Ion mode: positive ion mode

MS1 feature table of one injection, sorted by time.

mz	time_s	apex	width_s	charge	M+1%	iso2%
508.253	914	7.8e1	10	-	-	-
578.546	914	7.4e1	13	-	-	-
580.562	914	7.1e1	13	-	-	-
512.497	914	4.7e1	3	-	-	-
478.424	914	2.6e1	7	-	-	-
679.677	914	2.5e1	4	-	-	-
490.418	914	2.5e1	3	-	-	-
284.907	914	2.3e1	6	-	-	-
695.135	914	1.8e1	6	-	-	-
594.579	915	6.4e1	10	-	-	-
138.975	915	4.7e1	19	-	-	-
468.437	915	3.2e1	7	-	-	-
540.175	915	2.5e1	4	-	-	-
270.085	915	2.2e1	5	-	-	-
549.503	915	4.9e1	6	-	-	-
635.616	915	4.4e1	11	-	-	-
581.574	915	4.1e1	8	-	-	-
591.241	915	3.6e1	5	-	-	-
146.981	915	3.4e1	3	-	-	-
485.272	915	3.1e1	11	-	-	-
245.871	915	2.9e1	5	-	-	-
313.892	915	1.7e1	4	-	-	-
577.539	916	3.7e1	4	-	-	-
165.988	916	3.4e1	7	-	-	-
628.563	916	3.3e1	6	-	-	-
561.497	916	2.8e1	9	-	-	-
102.504	916	1.9e1	6	-	-	-
542.442	916	1.8e1	5	-	-	-
223.983	916	6.4e1	15	-	-	-
574.512	916	6.3e1	14	-	-	-
572.502	916	4.6e1	21	-	-	-
484.473	916	4.3e1	19	-	-	-
652.643	916	3.3e1	4	-	-	-
623.602	916	3.2e1	5	-	-	-
688.654	916	2.6e1	5	-	-	-
495.461	916	2.5e1	4	-	-	-
480.436	917	4.9e1	8	-	-	-
672.623	917	4.0e1	5	-	-	-
692.686	917	2.5e1	5	-	-	-
157.082	917	2.2e1	6	-	-	-
508.473	917	8.3e1	12	-	-	-
636.631	917	6.2e1	3	-	-	-
551.524	917	5.0e1	13	-	-	-
468.444	917	4.8e1	13	-	-	-
577.527	917	3.4e1	3	-	-	-
700.652	917	2.4e1	11	-	-	-
659.624	917	2.2e1	3	-	-	-
243.879	918	5.8e1	5	-	-	-
579.552	918	4.3e1	10	-	-	-
541.176	918	7.2e1	3	-	-	-
512.503	918	6.4e1	5	-	-	-
688.639	918	3.4e1	4	-	-	-
530.457	918	3.2e1	6	-	-	-
611.604	918	2.6e1	6	-	-	-
544.479	919	3.6e1	6	-	-	-
449.251	919	3.1e1	6	-	-	-
619.572	919	3.1e1	12	-	-	-
617.563	919	2.8e1	4	-	-	-
543.193	919	2.6e1	4	-	-	-
520.473	919	6.3e1	36	-	-	-
482.453	919	6.2e1	11	1	48	-
506.459	919	5.5e1	11	-	-	-
560.114	919	5.4e1	4	-	-	-
484.484	919	5.0e1	6	-	-	-
537.501	919	4.5e1	9	-	-	-
561.114	919	3.6e1	4	-	-	-
528.526	919	3.4e1	8	-	-	-
561.506	919	3.4e1	6	-	-	-
670.595	919	3.3e1	4	-	-	-
547.478	919	3.3e1	5	-	-	-
649.635	919	3.0e1	6	-	-	-
596.592	920	5.4e1	5	-	-	-
624.619	920	4.1e1	4	-	-	-
511.492	920	3.5e1	10	-	-	-
642.564	920	3.5e1	6	-	-	-
637.614	920	3.1e1	7	-	-	-
691.678	920	2.1e1	6	-	-	-
540.525	920	7.2e1	8	-	-	-
600.539	920	4.2e1	4	-	-	-
633.600	920	3.3e1	6	-	-	-
603.545	920	3.3e1	9	-	-	-
592.564	921	7.7e1	8	-	-	-
498.487	921	6.0e1	6	-	-	-
618.566	921	5.8e1	3	-	-	-
539.524	921	5.5e1	7	-	-	-
648.629	921	5.4e1	3	-	-	-
644.588	921	4.3e1	13	-	-	-
467.264	921	3.4e1	10	-	-	-
140.993	921	8.6e1	7	-	-	-
630.577	921	5.3e1	10	-	-	-
677.669	921	2.1e1	5	-	-	-
657.594	921	1.9e1	7	-	-	-
610.607	922	6.3e1	13	-	-	-
535.487	922	4.1e1	14	-	-	-
518.458	922	4.0e1	8	-	-	-
674.647	922	3.9e1	7	-	-	-
661.619	922	3.5e1	8	-	-	-
555.553	922	3.3e1	4	-	-	-
514.521	922	3.1e1	3	-	-	-
542.543	922	3.0e1	9	-	-	-
701.629	922	2.2e1	9	-	-	-
609.154	922	2.1e1	5	-	-	-
607.155	922	2.1e1	4	-	-	-
496.471	922	6.4e1	4	-	-	-
586.521	922	5.4e1	11	-	-	-
631.581	922	3.8e1	8	-	-	-
663.638	922	3.2e1	7	-	-	-
637.626	922	3.0e1	3	-	-	-
314.264	922	2.7e1	7	-	-	-
530.242	922	2.5e1	12	-	-	-
665.651	922	2.1e1	3	-	-	-
440.418	922	2.0e1	4	-	-	-
465.252	923	8.8e1	9	-	-	-
565.535	923	5.8e1	20	-	-	-
243.879	923	5.2e1	4	-	-	-
551.516	923	5.0e1	6	-	-	-
686.638	923	3.4e1	8	-	-	-
613.598	923	2.4e1	4	-	-	-
110.013	923	2.3e1	10	-	-	-
140.989	923	8.2e1	12	-	-	-
182.958	923	7.9e1	27	-	-	-
138.977	923	4.6e1	5	-	-	-
525.507	923	4.4e1	8	-	-	-
644.605	923	4.1e1	4	-	-	-
647.603	923	3.1e1	4	-	-	-
100.955	923	2.9e1	12	-	-	-
686.627	923	2.8e1	6	-	-	-
629.564	923	2.5e1	6	-	-	-
499.486	923	2.0e1	5	-	-	-
540.536	924	7.6e1	9	-	-	-
582.572	924	7.0e1	20	-	-	-
579.544	924	5.7e1	5	-	-	-
648.616	924	5.6e1	4	-	-	-
537.505	924	4.9e1	11	-	-	-
165.983	924	4.1e1	8	-	-	-
567.558	924	3.7e1	4	-	-	-
678.650	924	3.1e1	9	-	-	-
325.258	924	2.8e1	5	-	-	-
500.508	924	2.6e1	6	-	-	-
483.464	924	2.1e1	5	-	-	-
595.199	924	1.8e1	4	-	-	-
526.518	924	7.3e1	11	-	-	-
465.247	924	7.0e1	5	-	-	-
509.474	924	3.3e1	5	-	-	-
521.471	924	3.1e1	18	-	-	-
478.419	924	2.4e1	8	-	-	-
466.244	924	1.9e1	4	-	-	-
568.562	925	6.0e1	4	-	-	-
506.451	925	5.8e1	3	-	-	-
546.483	925	5.4e1	6	-	-	-
589.539	925	3.6e1	10	-	-	-
633.589	925	3.6e1	5	-	-	-
670.601	925	3.5e1	4	-	-	-
317.274	925	3.1e1	4	-	-	-
338.329	925	2.2e1	4	-	-	-
571.482	925	2.2e1	5	-	-	-
157.074	925	2.1e1	7	-	-	-
684.622	925	2.0e1	5	-	-	-
485.466	925	1.9e1	7	-	-	-
447.245	925	6.2e1	4	-	-	-
482.460	925	5.1e1	4	-	-	-
577.538	925	5.1e1	6	-	-	-
644.594	925	4.7e1	6	-	-	-
672.612	925	4.5e1	7	-	-	-
563.521	925	4.5e1	10	-	-	-
530.457	925	3.1e1	9	-	-	-
158.960	925	2.1e1	3	-	-	-
546.488	926	6.5e1	13	-	-	-
648.629	926	5.6e1	4	-	-	-
544.484	926	3.8e1	4	-	-	-
507.459	926	3.5e1	9	-	-	-
645.603	926	3.2e1	6	-	-	-
637.639	926	3.1e1	3	-	-	-
226.951	926	2.0e1	6	-	-	-
622.603	926	6.7e1	9	-	-	-
646.611	926	6.3e1	8	-	-	-
607.584	926	5.3e1	11	-	-	-
549.496	926	4.5e1	5	-	-	-
558.487	926	4.1e1	10	-	-	-
614.551	926	3.8e1	10	-	-	-
492.446	926	3.6e1	6	-	-	-
666.666	926	3.5e1	7	-	-	-
619.579	926	3.2e1	4	-	-	-
470.467	926	2.9e1	6	-	-	-
703.659	926	2.5e1	4	-	-	-
597.214	926	2.3e1	8	-	-	-
712.644	926	2.2e1	6	-	-	-
508.467	927	7.3e1	7	-	-	-
539.526	927	5.3e1	9	-	-	-
567.548	927	4.9e1	8	-	-	-
688.648	927	3.1e1	5	-	-	-
500.497	927	2.3e1	5	-	-	-
110.017	927	2.0e1	7	-	-	-
529.237	927	8.9e1	42	-	-	-
510.485	927	8.5e1	48	1	48	-
508.255	927	7.5e1	30	-	-	-
506.461	927	5.0e1	7	-	-	-
383.275	927	4.8e1	4	-	-	-
581.563	927	4.6e1	11	-	-	-
611.604	927	3.9e1	4	-	-	-
